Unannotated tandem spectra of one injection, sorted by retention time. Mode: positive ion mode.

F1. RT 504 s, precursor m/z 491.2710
475.1733:10 474.3066:8 473.2908:11 457.7472:10 433.2627:8 417.6642:11 415.2300:8 415.2135:8 414.1305:37 390.8807:18 363.6611:9 355.2132:8 352.1881:9 351.1784:100 347.3079:8 342.2433:11 335.1472:9 333.1755:8 323.2027:12 323.1863:35 319.1553:96 291.1698:60 287.1231:19 281.0991:9 279.1968:24 259.1399:11 259.1306:10 245.1600:15 243.0315:14 236.1415:9 219.1016:9 217.1204:11 208.0702:9 198.1490:8 159.0192:8 153.0165:8

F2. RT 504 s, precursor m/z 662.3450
645.4114:40 645.3359:47 645.2962:37 643.8480:42 643.3095:39 636.3254:48 627.3334:53 619.4045:39 614.8019:44 614.4288:53 567.9525:50 563.7635:100 561.2530:40 516.7670:39 515.2122:39 507.2287:44 493.3571:35 493.1440:37 474.3056:66 465.2448:45 443.1144:76 441.2285:69 420.1444:35 385.2515:40 373.1898:42 369.2527:40 363.2026:39 353.2270:69 347.1342:40 334.3895:50 294.1339:47 277.2260:35 215.1060:61 161.1067:42 150.9552:65

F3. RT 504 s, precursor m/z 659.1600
493.1437:5 472.1837:5 471.1665:16 436.1158:5 435.1009:5 266.1169:6 265.1090:68 230.0522:5 229.0470:100 207.0656:17 171.0134:5 149.0248:9

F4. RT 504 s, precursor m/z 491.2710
491.2653:10 445.1746:9 415.2184:4 414.1456:5 413.1396:6 384.8045:6 383.2081:5 382.1890:6 382.1207:8 372.2238:5 355.2110:23 353.1123:9 351.1827:100 337.1629:4 330.2517:5 323.1874:5 323.1714:5 319.1560:47 313.0874:8 303.2171:5 295.1146:4 291.1736:4 291.1573:16 287.1400:5 287.0877:5 263.1616:12 259.1252:5 238.0113:4 215.1537:7 215.1456:5 213.0941:4 171.0289:4 137.1404:7 132.0927:4 95.0885:8 84.0590:5

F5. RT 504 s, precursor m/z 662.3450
649.7870:51 628.3702:67 622.2023:82 617.6021:45 600.3071:57 580.9167:43 580.5336:47 579.9797:53 575.3028:49 521.2206:49 485.2790:53 482.6567:45 476.3112:43 459.0974:49 449.7770:57 433.1967:49 425.8850:51 374.1916:53 361.1176:49 360.6867:43 355.8590:59 340.1840:86 336.9604:43 330.2390:43 271.1428:69 248.1122:98 229.0581:53 227.1231:51 203.1122:45 149.0296:100 125.0026:61 95.0834:47

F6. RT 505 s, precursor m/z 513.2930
472.2298:19 470.7267:23 469.6931:17 467.2544:22 433.2406:15 430.2005:16 429.1861:100 415.2406:15 413.6929:36 402.2676:20 391.2509:20 357.1684:20 336.1202:23 327.1803:19 321.0019:16 319.1438:19 305.1930:24 289.2013:35 268.0914:18 245.2215:18 226.0649:29 226.0543:52 203.1020:18 195.1483:16 190.0564:20 188.0730:20 173.1383:33 147.1183:15 146.0921:20 126.0056:30 117.0906:21 59.0515:16

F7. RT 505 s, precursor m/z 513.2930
504.8276:50 485.7545:30 477.4135:24 471.2130:25 437.2937:26 431.0188:48 422.3575:29 420.2179:24 414.2723:30 413.1380:53 408.1731:35 407.0979:40 399.0712:25 357.2831:26 349.2724:24 349.1887:25 322.1897:31 293.2132:72 290.2647:30 281.1601:25 278.0600:34 261.9036:25 260.1067:30 257.2053:33 246.1964:24 235.1452:24 230.0372:24 227.0629:85 226.0678:100 226.0519:58 224.1683:30 216.1861:25 207.1157:31 145.0630:23 139.0205:24 109.0997:25

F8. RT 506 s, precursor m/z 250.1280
236.1460:12 236.1254:6 235.1525:10 235.1368:45 235.0880:3 234.1288:4 222.1354:26 222.1217:14 222.0980:4 221.1226:100 221.0967:4 220.1208:11 220.1109:5 217.1066:4 208.1176:7 206.0973:4 195.1106:8 193.0889:4 179.0804:3 167.9225:4 165.0773:5 149.1321:3 149.0469:5 141.1475:4 135.1206:8 133.0987:3 124.0787:3 121.1007:8 109.0721:5 95.0488:4 91.0519:6 86.0637:4 79.0571:4 69.0716:7

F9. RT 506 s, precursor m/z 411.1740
403.7433:33 396.1866:32 393.2309:30 382.2239:30 382.1700:32 371.2158:37 371.1922:46 371.1779:30 355.0836:34 351.2873:39 339.8332:38 329.2072:34 329.1637:45 328.1577:28 325.1855:33 320.2571:51 297.1456:33 297.0432:100 290.1577:29 283.2284:41 275.9338:28 271.0959:37 252.1967:28 250.1318:32 242.0869:28 241.2028:30 237.0665:28 195.0397:28 187.0452:88 170.1164:33 161.0973:50 159.9748:28 152.1039:53 136.1103:30 136.0539:29 81.0723:46

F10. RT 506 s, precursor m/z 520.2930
512.2769:69 503.3499:30 502.3709:91 502.3350:70 492.2677:34 489.2697:63 484.1018:36 481.1476:33 461.1904:43 439.2370:30 425.2144:39 421.2247:37 418.1414:37 406.2883:54 376.2249:31 352.1957:43 351.3829:39 351.1859:100 340.1117:30 320.1904:30 319.2031:76 307.1954:42 258.1916:45 249.1158:52 225.1036:58 221.1189:36 208.0944:54 188.1175:42 179.0833:33 163.0810:43 114.0926:30 85.1047:40

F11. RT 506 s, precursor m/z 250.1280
236.1443:14 236.1351:15 235.1483:26 235.1350:56 234.1218:6 232.1184:8 232.0518:4 223.1435:9 222.1366:9 222.1239:23 222.0942:5 221.1223:100 220.1145:14 209.1358:6 209.1141:4 207.1046:8 207.0957:6 207.0770:4 193.1120:4 191.1605:4 177.1668:4 168.0882:8 160.9771:7 155.0175:5 147.1241:4 132.8994:3 129.0702:6 121.1037:4 121.0711:4 111.0469:6 107.0872:7 106.0685:6 95.0826:4 93.0728:4 91.0603:19 81.0653:4

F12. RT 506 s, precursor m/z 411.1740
393.2643:20 393.2209:19 378.3241:27 374.3154:30 371.2202:17 371.1410:26 370.2359:30 329.2737:39 329.2302:19 325.1718:18 319.2538:33 312.1223:17 307.1595:35 297.0552:25 294.2134:50 280.1795:23 268.0585:19 233.1577:43 224.2038:31 217.1184:22 214.0630:18 209.1323:21 204.9772:19 198.1914:33 180.0592:16 177.0960:27 175.1465:17 170.1266:21 158.1236:19 157.1025:19 153.0522:37 152.1119:100 152.1015:18 138.0958:31 119.0917:17 111.0896:85

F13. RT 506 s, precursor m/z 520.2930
512.7510:50 502.3628:78 502.3463:34 492.2380:35 491.7949:44 481.2592:46 480.3153:54 477.2791:31 462.9770:38 461.2625:37 460.2683:37 451.1853:38 370.1894:31 353.2111:34 351.1764:66 347.1787:43 338.3074:100 338.2992:37 295.1900:29 295.0900:35 283.1197:29 281.0702:29 272.2544:63 250.1237:31 249.1615:31 235.1400:32 228.9115:32 208.0984:35 207.0696:29 199.1306:41 196.1776:29 157.0922:34 145.0990:32 137.0937:31 115.0726:35 103.0785:46

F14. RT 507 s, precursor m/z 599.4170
590.7721:7 581.3765:9 536.7592:7 519.2765:7 468.1988:7 433.7967:7 413.1473:7 398.7964:12 396.1900:7 392.2223:8 337.2282:6 333.1439:9 328.1323:9 321.2361:11 320.1968:9 309.1606:10 307.1512:14 301.0328:7 237.1180:19 229.0944:7 225.7503:7 205.0701:8 185.0889:10 175.1315:43 157.1288:10 145.1052:8 133.0952:21 127.1107:7 118.0957:15 117.0889:100 59.0477:21

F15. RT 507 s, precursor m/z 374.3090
357.3162:16 356.3218:46 356.3056:12 338.2758:7 334.2041:11 293.1482:8 292.2355:8 284.3044:9 283.2768:17 283.1409:9 283.1264:8 282.2794:100 275.1423:9 273.1519:16 262.1973:11 239.2434:14 235.0616:8 209.1404:11 209.1257:10 205.0933:28 205.0689:7 195.1080:22 173.1345:7 173.0580:18 169.1681:12 159.0532:7 145.0766:8 119.0874:11 110.0673:7 107.0864:9 105.0352:66 105.0297:18 98.1030:7 91.0615:16 91.0550:87 67.0546:7

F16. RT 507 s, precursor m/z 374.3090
356.3159:40 334.2729:7 296.3035:34 284.3020:8 283.2856:7 283.1467:15 282.2834:100 280.8506:7 254.1472:9 249.1209:13 246.2229:7 244.0911:7 239.2385:21 239.1472:14 209.1237:9 206.1221:10 195.1166:13 189.0745:8 181.1004:7 178.9505:8 173.0681:17 173.0616:50 169.1669:9 149.1327:7 147.1178:7 143.0320:10 137.0982:8 135.0813:28 107.0892:11 105.0348:83 105.0290:32 97.0976:9 91.0593:12 91.0512:20 84.0422:8 81.0663:7

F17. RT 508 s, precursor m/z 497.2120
398.1866:3 311.1567:6 311.1416:10 309.1400:4 309.1285:6 223.0978:4 211.0936:10 210.0863:100 209.0795:3 123.0411:11 110.0399:6 110.0342:22

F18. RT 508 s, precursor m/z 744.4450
744.4476:100 728.4443:9 728.4229:10 727.4471:19 626.8966:12 573.2269:9 549.0319:8 545.6740:10 510.6079:14 355.1919:8 314.1938:8 313.1830:27 309.1982:14 297.1846:8 295.1613:8 294.2534:12 278.1578:11 270.1562:16 269.1638:45 269.1527:52 267.2111:9 265.1670:10 225.1345:25 225.1245:16 221.1491:14 221.1388:21 211.1276:10 201.1099:8 177.1270:13 177.1128:22 175.1061:9 165.0863:13 161.1228:7 133.0879:67 105.0726:26 89.0596:31

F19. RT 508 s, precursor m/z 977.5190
977.5123:100 974.6552:1 961.4850:1 960.4005:1 959.4436:1 944.7924:2 936.9012:1 933.4195:1 928.5312:1 920.3555:1 911.5135:1 910.4354:1 891.1987:1 881.4845:1 879.2716:1 872.7773:1 869.0230:1 858.7479:1 847.2158:1 826.4959:1 813.4690:1 755.2814:1 754.8674:1 724.0448:3 713.3561:1 697.8779:1 685.9984:1 643.2225:1 597.9808:2 582.3416:1 571.3390:1 530.2209:1 436.2074:1 408.2112:1 349.1861:1 239.1887:1

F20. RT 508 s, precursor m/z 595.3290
595.3216:100 573.3078:39 572.8286:19 572.7772:12 555.3069:33 536.1880:14 509.2688:12 504.2168:13 489.2834:12 479.1642:13 461.1776:18 456.2217:21 430.9404:19 427.2558:13 415.3258:12 414.3305:12 400.1654:12 399.1519:12 398.1052:12 331.1359:15 318.1785:23 301.2357:21 287.0608:31 282.1008:12 271.0746:13 252.1949:13 249.1219:23 228.1581:16 209.1252:14 207.0180:15 199.1107:12 133.0797:24 105.0779:21 89.0651:59 89.0573:12 73.0316:14

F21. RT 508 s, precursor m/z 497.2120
311.1437:9 309.1313:14 223.0912:5 211.0919:5 210.0856:100 123.0481:3 123.0412:12 123.0345:3 110.0348:26

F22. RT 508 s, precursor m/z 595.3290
592.2032:53 568.3749:43 559.7896:40 559.3064:68 553.2424:48 532.3982:88 517.2017:37 512.2319:40 488.5978:37 487.4296:55 483.7216:42 478.9968:45 426.2357:43 425.2993:90 416.3430:40 411.2654:40 409.2341:100 361.0845:50 355.2280:60 351.2159:73 335.1076:40 321.1025:53 305.0431:38 277.1325:43 275.1537:53 259.2183:60 255.1666:50 251.1562:63 183.1798:42 166.1002:45 140.0767:63 129.0656:37 125.0630:48 121.0695:62 111.0567:40 105.0667:62

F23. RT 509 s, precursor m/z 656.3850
640.3665:10 639.3777:17 620.4709:6 616.8653:7 616.3414:5 535.3169:7 535.2984:9 523.3087:8 401.2391:6 311.1267:10 309.0850:5 295.1912:5 270.1563:11 269.1664:7 269.1556:37 265.1681:8 255.1613:7 253.1383:6 251.1499:11 225.1285:26 221.1364:7 177.1165:36 177.1059:9 175.1060:7 175.0890:5 165.1014:6 165.0900:8 147.0865:7 133.0873:100 131.0896:11 131.0757:5 131.0710:11 121.0732:15 121.0653:50 105.0699:25 89.0615:38

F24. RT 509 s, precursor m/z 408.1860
391.7708:31 382.9662:39 382.0722:33 381.1686:27 373.3367:39 367.1793:29 356.3020:30 346.2022:32 327.1582:50 309.1520:31 299.1745:36 299.1543:27 295.0868:32 281.1586:30 271.1584:30 253.1582:49 247.1443:29 247.0421:27 243.1723:31 243.1212:68 242.1665:45 227.0601:32 216.0809:43 205.1772:38 191.1428:65 187.1425:32 173.1342:100 163.1504:49 157.1046:26 153.0961:32 137.0945:32 135.1183:30 133.0731:52 124.0501:58 95.0873:32 83.0461:29

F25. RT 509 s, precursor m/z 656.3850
640.3937:5 640.3699:6 639.3785:21 639.3529:9 599.2559:5 595.3689:5 535.3154:8 446.2575:4 401.2388:5 315.1868:5 314.1874:6 313.1773:4 311.1309:9 270.1649:8 269.1542:44 251.1449:6 235.1308:5 225.1293:10 223.1108:6 221.1424:10 209.1168:9 177.1187:18 177.1105:30 175.0971:6 165.0979:8 147.0920:4 147.0794:19 133.0861:100 131.0865:5 131.0680:6 121.0687:27 121.0624:17 105.0698:19 89.0655:10 89.0587:25 87.0462:6

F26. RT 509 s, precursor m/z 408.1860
392.7054:39 391.1986:47 375.2014:30 367.2329:35 367.2007:25 362.1710:26 345.2591:34 344.2423:40 327.2290:27 323.1660:50 297.1887:27 282.1369:26 272.8374:69 257.1786:28 256.1809:24 253.1690:58 252.0165:24 243.2066:26 227.1313:31 210.1687:54 210.1608:100 200.0981:24 198.0553:27 191.1426:59 191.1029:24 166.0860:29 156.0684:48 154.0757:26 143.0944:35 136.0798:36 127.0369:30 121.0954:24 105.0343:29 83.0483:28 83.0436:24 82.0814:69

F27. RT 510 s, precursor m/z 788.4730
772.4656:64 771.4567:80 771.4288:28 718.3984:10 698.3338:13 688.0133:14 665.4296:10 645.3580:13 589.3779:9 441.2706:19 429.2613:11 401.2459:28 397.2323:10 314.1853:12 313.1741:35 309.1880:18 295.1847:10 279.1633:11 270.1624:14 269.1552:48 255.1588:17 236.1406:11 225.1306:13 221.1373:13 211.1449:13 177.1119:64 175.1040:13 175.0984:24 165.1051:19 149.1086:12 133.0944:49 133.0858:100 131.0722:19 105.0728:20 105.0668:20 89.0636:26

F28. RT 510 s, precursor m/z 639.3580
623.0532:3 613.3664:5 600.2736:4 599.2656:100 478.3987:4 351.2135:4 327.1045:7 311.1244:44 269.1507:10 225.1361:4 195.0992:3 177.1163:5 165.0881:4 147.0848:6 133.0874:10 133.0812:5 121.0631:14 80.0627:3

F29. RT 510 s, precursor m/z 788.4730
772.4825:37 772.4503:44 771.9486:12 771.4702:42 720.3804:11 693.3878:19 683.4256:10 678.9077:9 675.4175:16 667.4083:15 626.2197:32 575.2764:14 509.2360:9 453.7195:12 419.2746:15 404.2797:10 387.1887:10 384.2236:10 341.1997:9 313.1852:10 299.2042:12 278.1688:9 277.1429:22 270.1652:22 269.1515:72 267.1481:11 221.1338:35 219.1322:37 211.1379:11 177.1108:78 175.0941:10 165.0897:15 133.0856:100 131.0717:15 105.0769:90 87.0404:13

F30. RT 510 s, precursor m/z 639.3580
600.2651:8 599.2650:100 311.1391:23 311.1260:56 142.9374:3 133.0977:5 133.0865:14 121.0680:4 121.0616:3 119.0583:4 89.0557:4

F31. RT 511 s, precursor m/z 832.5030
832.5054:100 816.4901:11 815.4898:26 815.4637:18 810.5277:2 739.0807:3 688.3505:4 527.0859:2 519.3054:4 321.2027:7 314.1825:3 313.1770:2 309.1935:5 269.1566:8 269.1495:4 265.1638:2 252.1540:2 251.1439:2 223.1504:5 221.1490:2 219.1232:3 178.1198:3 177.1112:7 175.0966:3 173.1043:2 134.0851:3 133.0945:6 133.0874:11 133.0815:13 131.0862:2 131.0770:3 131.0686:6 105.0704:12 89.0598:4 89.0544:2 87.0467:3

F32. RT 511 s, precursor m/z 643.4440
643.4363:24 627.2874:21 609.3094:17 607.2962:15 604.2495:15 603.3552:66 603.2880:14 535.9835:50 511.7683:17 485.6770:33 407.2074:18 403.1123:14 379.1676:22 356.2229:16 355.2493:24 355.1841:16 351.2671:18 342.2314:18 330.2286:30 327.0992:36 322.2850:32 313.1304:37 312.1194:22 311.1230:43 267.1685:16 175.1337:21 173.1043:15 118.0905:27 117.0906:100 117.0799:40 115.0728:44 113.0969:19 98.0642:17 93.0612:14 81.0695:14 57.0359:17

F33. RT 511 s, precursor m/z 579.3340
564.3163:25 550.7972:30 546.8561:51 532.2958:37 521.5004:43 521.3142:39 517.3460:25 497.2946:25 497.2457:45 494.9400:25 489.3497:32 484.7541:35 480.2974:43 479.7844:73 451.3409:27 446.8988:30 446.1759:36 437.2393:25 436.2146:31 396.2108:25 377.1037:32 369.1016:32 368.1874:39 353.0571:27 339.2780:39 325.9884:35 313.1255:27 311.0494:29 212.1522:100 209.1632:55 198.0074:43 153.0936:29 149.1357:27 124.0867:40 117.0935:50

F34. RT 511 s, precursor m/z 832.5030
832.4966:100 816.5177:6 816.4749:17 815.4894:49 815.4510:5 641.9750:4 533.3193:5 505.1920:5 463.2735:5 403.2612:6 359.2479:10 353.2244:6 313.1837:22 309.1979:9 299.1870:4 295.1754:8 279.1626:10 269.1523:19 265.1638:11 235.1432:4 225.1273:5 221.1430:7 221.1334:8 219.1238:11 191.1058:5 177.1210:5 177.1138:16 177.1067:5 175.0916:8 133.0849:35 131.0731:10 121.0625:5 120.1095:5 106.0765:4 105.0731:24 89.0594:18

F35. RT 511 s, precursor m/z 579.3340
566.4310:45 561.3719:43 557.7958:43 557.2941:45 553.3340:47 550.2649:49 550.2116:79 537.3519:43 535.3593:45 494.7408:100 450.2466:87 438.0351:66 437.2055:70 377.1809:47 373.2396:53 364.2051:62 358.2203:60 350.1969:60 340.1991:51 326.2118:53 311.2433:55 309.1074:43 289.1508:47 289.0962:94 251.0864:62 237.1196:55 236.1988:45 213.0139:47 201.1026:43 185.0899:74 175.1033:92 133.0844:43 132.0732:60 123.1204:55 121.0646:49 87.0463:100

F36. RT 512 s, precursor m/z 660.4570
657.8648:18 649.7140:10 642.3712:12 631.8314:63 631.3548:12 620.1991:25 619.3465:18 619.2000:51 607.3690:10 579.2836:15 578.2723:36 577.2628:11 530.2879:11 502.1434:12 491.3210:30 451.0141:34 431.2711:12 429.1259:22 424.2043:10 421.2215:12 419.8549:11 410.1143:14 409.0932:11 405.1108:11 377.1916:11 373.2328:18 319.8467:11 291.2346:15 261.1383:22 233.1810:43 175.1337:100 117.0915:75 81.0701:11

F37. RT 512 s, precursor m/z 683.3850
683.3780:28 649.3408:11 637.3942:18 637.3756:9 625.3816:10 602.2247:10 599.2567:12 568.6567:13 552.6348:8 463.1898:8 408.1397:13 395.2635:11 269.1591:11 252.1473:11 235.1807:18 227.1324:13 225.1227:10 223.1715:8 223.1154:14 178.1108:9 177.1079:10 175.1094:12 175.1005:18 165.0872:20 147.0858:8 133.0873:100 131.0903:10 131.0836:10 131.0712:16 121.0651:50 119.0456:9 105.0659:23 104.0625:11 89.0647:36 89.0593:24 88.0501:14

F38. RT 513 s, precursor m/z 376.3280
359.2180:3 317.2272:4 285.1454:7 284.1402:9 275.2002:3 266.1265:7 259.2298:7 242.2947:4 242.2877:13 241.2781:4 241.2649:8 240.2691:69 224.0533:4 205.1029:7 200.2024:7 179.0930:4 177.1053:13 177.0242:3 175.9564:3 174.1318:4 160.0866:4 157.1040:4 145.0633:3 135.0804:100 135.0459:9 123.0467:3 117.0753:16 117.0685:36 116.0607:4 93.0697:5 91.0595:3

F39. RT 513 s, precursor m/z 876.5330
876.5311:100 860.5505:1 860.5178:7 860.3987:2 860.1345:1 859.5091:14 859.4820:11 859.4501:2 824.4111:1 793.8259:2 752.3809:2 583.6137:1 529.3383:1 397.2459:2 313.1661:3 309.1961:2 278.1478:2 277.9444:1 267.1842:2 263.1530:6 255.1635:4 239.1463:2 225.1342:2 221.1377:2 219.1234:5 177.1183:3 177.1126:6 176.0977:2 175.0944:6 164.1198:1 149.0233:2 133.0874:24 105.0727:9 105.0638:2 89.0611:11 89.0558:3

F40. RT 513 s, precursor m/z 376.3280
359.2254:9 335.2152:5 331.2075:6 319.2007:6 295.1559:11 295.1378:6 289.0570:6 284.1426:20 283.1330:7 271.1811:4 267.2292:7 266.1189:7 256.1570:18 251.1628:4 242.2784:18 241.2740:9 240.2747:26 240.2643:37 238.1650:5 238.1287:12 208.1400:4 195.1238:5 173.0685:7 159.0794:5 151.0588:4 135.0814:100 135.0416:8 133.0841:4 122.0323:4 117.0688:33 115.0561:6 115.0502:10 106.0362:11 102.0932:10 88.1169:4 79.0573:4

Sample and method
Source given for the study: cover crops
Preparation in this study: Root exudates analyzed by UPLC coupled to Xevo G2-XS Q-TOF mass spectrometer in fast DDA mode.
Sample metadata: material: root exudate
Dataset: CoverCrop RootExudates LCMS/MS DDA
